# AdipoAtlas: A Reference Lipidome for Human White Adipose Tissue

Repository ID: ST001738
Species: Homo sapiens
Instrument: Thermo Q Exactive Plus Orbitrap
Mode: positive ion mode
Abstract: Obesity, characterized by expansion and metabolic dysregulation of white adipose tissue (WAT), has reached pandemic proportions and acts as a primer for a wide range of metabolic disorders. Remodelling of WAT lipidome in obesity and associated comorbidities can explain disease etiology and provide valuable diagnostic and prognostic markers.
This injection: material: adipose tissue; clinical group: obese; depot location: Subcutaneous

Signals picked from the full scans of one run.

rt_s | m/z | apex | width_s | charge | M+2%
937 | 549.391 | 8.6e5 | 12 | 1 | -
938 | 141.000 | 4.4e6 | 18 | - | -
939 | 802.535 | 2.1e6 | 12 | 1 | -
939 | 494.493 | 1.0e6 | 9 | 1 | -
939 | 870.522 | 8.1e5 | 12 | - | -
939 | 516.475 | 5.7e5 | 10 | 1 | -
939 | 692.522 | 4.9e5 | 15 | 1 | -
940 | 403.357 | 1.5e6 | 10 | - | -
940 | 214.095 | 1.4e6 | 18 | - | -
940 | 223.096 | 1.0e6 | 6 | - | -
943 | 660.516 | 8.8e5 | 11 | 1 | -
943 | 223.096 | 9.2e5 | 3 | - | -
945 | 804.552 | 8.3e5 | 29 | 1 | -
945 | 1215.747 | 7.5e5 | 7 | 1 | 44
945 | 1194.818 | 2.0e6 | 10 | 1 | 37
945 | 223.096 | 9.6e5 | 5 | - | -
946 | 159.011 | 1.6e6 | 13 | - | -
946 | 1199.773 | 9.1e5 | 8 | 1 | 33
946 | 165.091 | 5.3e5 | 3 | - | -
947 | 226.951 | 2.2e6 | 27 | - | -
947 | 141.000 | 4.1e6 | 5 | - | -
949 | 177.055 | 1.9e6 | 5 | - | -
949 | 719.569 | 6.8e5 | 14 | 1 | -
950 | 718.538 | 1.2e6 | 19 | - | -
950 | 715.574 | 6.5e5 | 21 | - | -
950 | 223.096 | 1.1e6 | 10 | - | -
951 | 214.084 | 1.5e6 | 21 | - | -
952 | 165.091 | 5.1e6 | 4 | - | -
952 | 445.367 | 4.7e6 | 10 | 1 | 5
952 | 452.362 | 3.7e6 | 16 | 1 | 6
952 | 768.553 | 1.9e6 | 10 | 1 | 14
952 | 125.986 | 9.0e5 | 11 | - | -
952 | 575.407 | 8.1e5 | 12 | 1 | 11
952 | 719.542 | 5.2e5 | 16 | - | -
952 | 433.395 | 1.3e6 | 9 | 1 | -
952 | 560.437 | 1.2e6 | 13 | - | -
952 | 520.444 | 5.7e5 | 8 | 1 | -
953 | 103.956 | 1.5e6 | 27 | - | -
953 | 160.023 | 7.2e5 | 59 | - | -
954 | 554.478 | 4.7e6 | 10 | 1 | 8
954 | 559.433 | 3.7e6 | 12 | - | -
954 | 519.441 | 1.5e6 | 9 | - | -
954 | 468.336 | 9.6e5 | 13 | - | -
955 | 141.000 | 4.7e6 | 5 | - | -
955 | 214.085 | 1.4e6 | 11 | - | -
956 | 114.092 | 1.4e6 | 74 | - | -
957 | 146.980 | 4.2e6 | 7 | - | -
957 | 164.013 | 1.0e6 | 49 | 1 | -
958 | 149.023 | 2.0e6 | 62 | - | -
958 | 177.055 | 2.0e6 | 2 | - | -
958 | 214.095 | 1.3e6 | 19 | 1 | -
958 | 121.966 | 6.2e5 | 20 | - | -
960 | 159.011 | 1.7e6 | 16 | - | -
960 | 125.986 | 9.1e5 | 8 | - | -
960 | 532.470 | 3.5e6 | 8 | 1 | 7
960 | 103.956 | 1.3e6 | 4 | - | -
963 | 585.449 | 5.4e5 | 7 | 1 | -
963 | 510.488 | 5.8e6 | 8 | 1 | 6
963 | 759.587 | 3.7e6 | 6 | 1 | 12
963 | 102.092 | 3.3e6 | 9 | - | -
963 | 492.477 | 3.1e6 | 6 | 1 | 5
963 | 742.561 | 1.7e6 | 7 | 1 | -
963 | 569.541 | 8.2e5 | 4 | - | -
963 | 647.539 | 8.1e5 | 9 | 1 | 13
963 | 413.378 | 8.0e5 | 8 | 1 | -
963 | 779.539 | 5.1e5 | 22 | - | -
964 | 146.980 | 3.9e6 | 6 | - | -
964 | 764.542 | 2.4e6 | 5 | 1 | -
964 | 184.073 | 1.5e6 | 3 | - | -
964 | 339.289 | 4.3e6 | 5 | 1 | 3
964 | 766.575 | 9.7e5 | 7 | - | -
964 | 691.575 | 6.9e5 | 7 | 1 | -
964 | 794.568 | 5.4e5 | 9 | 1 | -
965 | 580.493 | 1.7e6 | 9 | 1 | -
965 | 809.589 | 1.4e6 | 9 | 1 | -
965 | 551.503 | 1.0e6 | 5 | 1 | -
965 | 797.529 | 9.6e5 | 8 | 1 | -
965 | 236.071 | 9.1e5 | 9 | - | -
965 | 757.538 | 6.8e5 | 7 | 1 | -
965 | 722.512 | 6.3e5 | 5 | 1 | -
965 | 141.000 | 4.9e6 | 8 | - | -
965 | 184.073 | 4.4e6 | 2 | - | -
965 | 214.084 | 1.4e6 | 12 | - | -
965 | 368.389 | 1.3e6 | 10 | 1 | -
965 | 159.030 | 9.7e5 | 53 | - | -
965 | 775.547 | 7.7e5 | 10 | 1 | -
965 | 430.375 | 5.2e5 | 9 | - | -
966 | 740.558 | 3.3e6 | 13 | - | -
966 | 159.011 | 1.7e6 | 9 | - | -
966 | 792.574 | 7.2e5 | 6 | - | -
967 | 703.605 | 6.8e5 | 3 | - | -
967 | 741.562 | 1.6e6 | 12 | - | -
968 | 862.624 | 1.9e6 | 11 | 1 | 18
968 | 770.569 | 1.2e6 | 10 | 1 | 19
968 | 102.092 | 3.0e6 | 4 | - | -
968 | 739.526 | 5.8e5 | 8 | - | -
969 | 141.000 | 4.0e6 | 3 | - | -
969 | 371.264 | 1.5e6 | 10 | 2 | -
969 | 519.497 | 1.4e6 | 11 | - | -
969 | 160.023 | 6.6e5 | 12 | - | -
969 | 558.485 | 3.6e6 | 11 | 1 | 10
969 | 125.000 | 2.0e6 | 4 | - | -
969 | 723.885 | 5.2e5 | 5 | - | -
969 | 385.346 | 4.9e5 | 2 | - | -
970 | 884.606 | 1.9e6 | 9 | 1 | 19
970 | 722.548 | 1.6e6 | 9 | 2 | -
970 | 518.493 | 4.0e6 | 11 | - | -
970 | 703.607 | 1.8e6 | 4 | - | -
971 | 703.549 | 1.5e6 | 4 | - | -
971 | 141.000 | 4.7e6 | 10 | - | -
971 | 537.507 | 3.8e6 | 11 | - | -
971 | 834.591 | 8.2e5 | 11 | 1 | -
972 | 726.058 | 4.0e6 | 10 | 1 | -
972 | 214.095 | 1.3e6 | 16 | - | -
972 | 703.533 | 9.6e5 | 10 | - | -
972 | 125.986 | 9.3e5 | 79 | - | -
973 | 125.000 | 2.7e6 | 4 | - | -
973 | 538.510 | 7.7e5 | 10 | - | -
973 | 858.600 | 7.3e5 | 8 | 1 | -
973 | 1428.625 | 5.4e5 | 3 | - | -
974 | 832.584 | 4.8e6 | 13 | 1 | -
974 | 741.530 | 2.7e6 | 13 | 1 | -
974 | 828.551 | 2.4e6 | 15 | 1 | -
974 | 1428.124 | 1.7e6 | 11 | 1 | 39
974 | 1076.840 | 1.5e6 | 6 | 2 | -
974 | 114.092 | 1.3e6 | 7 | - | -
974 | 175.891 | 1.2e6 | 8 | - | -
974 | 104.107 | 5.5e5 | 10 | - | -
975 | 214.084 | 1.4e6 | 12 | - | -
977 | 146.980 | 3.5e6 | 3 | - | -
977 | 159.011 | 1.7e6 | 12 | - | -
977 | 766.539 | 5.9e5 | 10 | - | -
978 | 790.574 | 4.0e6 | 14 | 1 | -
978 | 177.055 | 2.0e6 | 23 | - | -
978 | 1441.214 | 1.2e6 | 7 | 1 | 32
978 | 704.552 | 7.3e5 | 6 | - | -
978 | 545.307 | 6.5e5 | 11 | - | -
978 | 445.367 | 1.2e6 | 13 | - | -
978 | 361.273 | 1.1e6 | 11 | 1 | -
978 | 526.293 | 7.6e5 | 10 | - | -
978 | 186.044 | 6.9e5 | 83 | - | -
978 | 757.042 | 5.3e5 | 4 | - | -
979 | 212.074 | 2.1e6 | 61 | - | -
979 | 1409.104 | 1.1e6 | 6 | 1 | 44
979 | 762.634 | 5.5e5 | 10 | 1 | -
980 | 223.096 | 1.0e6 | 64 | - | -
981 | 760.628 | 4.9e6 | 11 | 1 | -
981 | 728.519 | 2.7e6 | 10 | 1 | -
981 | 793.543 | 2.7e6 | 12 | 1 | 11
981 | 544.303 | 2.2e6 | 11 | - | -
981 | 737.640 | 1.5e6 | 12 | - | -
981 | 786.540 | 1.0e6 | 9 | 1 | 17
981 | 146.980 | 3.4e6 | 12 | - | -
981 | 102.092 | 3.3e6 | 16 | - | -
981 | 743.092 | 5.8e5 | 13 | 1 | -
981 | 790.537 | 5.2e5 | 12 | 1 | -
982 | 727.038 | 5.3e5 | 6 | 1 | -
982 | 141.000 | 4.6e6 | 2 | - | -
982 | 214.084 | 1.5e6 | 18 | - | -
984 | 177.055 | 1.8e6 | 34 | - | -
984 | 114.092 | 1.3e6 | 7 | - | -
984 | 764.522 | 1.1e6 | 9 | 1 | -
984 | 796.506 | 5.1e5 | 8 | - | -
985 | 740.046 | 8.4e5 | 6 | 1 | -
985 | 770.509 | 8.0e5 | 12 | - | -
985 | 1435.121 | 7.3e5 | 10 | 1 | 48
985 | 756.540 | 7.0e5 | 15 | - | -
985 | 823.525 | 5.7e5 | 12 | - | -
986 | 141.000 | 4.0e6 | 4 | - | -
987 | 751.571 | 2.1e6 | 13 | 1 | 25
987 | 118.065 | 2.1e6 | 14 | - | -
987 | 822.522 | 1.2e6 | 9 | - | -
987 | 752.558 | 9.2e5 | 11 | 1 | -
987 | 722.511 | 1.3e6 | 12 | - | -
988 | 765.053 | 5.2e5 | 7 | 1 | -
988 | 755.538 | 3.8e6 | 13 | - | -
988 | 782.605 | 8.4e5 | 5 | - | -
988 | 748.527 | 6.7e5 | 10 | - | -
989 | 792.590 | 1.9e6 | 12 | 1 | -
989 | 215.089 | 1.6e6 | 155 | - | -
989 | 606.509 | 7.9e5 | 11 | - | -
990 | 779.543 | 1.1e6 | 11 | - | -
990 | 783.609 | 5.2e5 | 6 | - | -
991 | 732.519 | 8.3e5 | 11 | - | -
992 | 766.574 | 3.1e6 | 16 | - | -
992 | 723.515 | 7.7e5 | 11 | 1 | -
992 | 782.605 | 1.3e6 | 6 | 1 | -
993 | 214.085 | 1.3e6 | 4 | - | -
993 | 782.538 | 7.7e5 | 3 | - | -
993 | 141.000 | 4.5e6 | 5 | 1 | -
993 | 160.023 | 6.7e5 | 12 | - | -
994 | 627.534 | 2.5e6 | 9 | 1 | 11
994 | 887.563 | 9.5e5 | 9 | 1 | -
994 | 905.593 | 7.7e5 | 9 | 1 | -
994 | 195.640 | 7.6e5 | 12 | - | -
994 | 700.572 | 6.0e5 | 7 | 1 | -
995 | 872.538 | 1.6e6 | 13 | 1 | -
995 | 767.577 | 1.4e6 | 17 | - | -
995 | 805.052 | 1.2e6 | 10 | - | -
995 | 818.060 | 5.4e5 | 8 | 1 | -
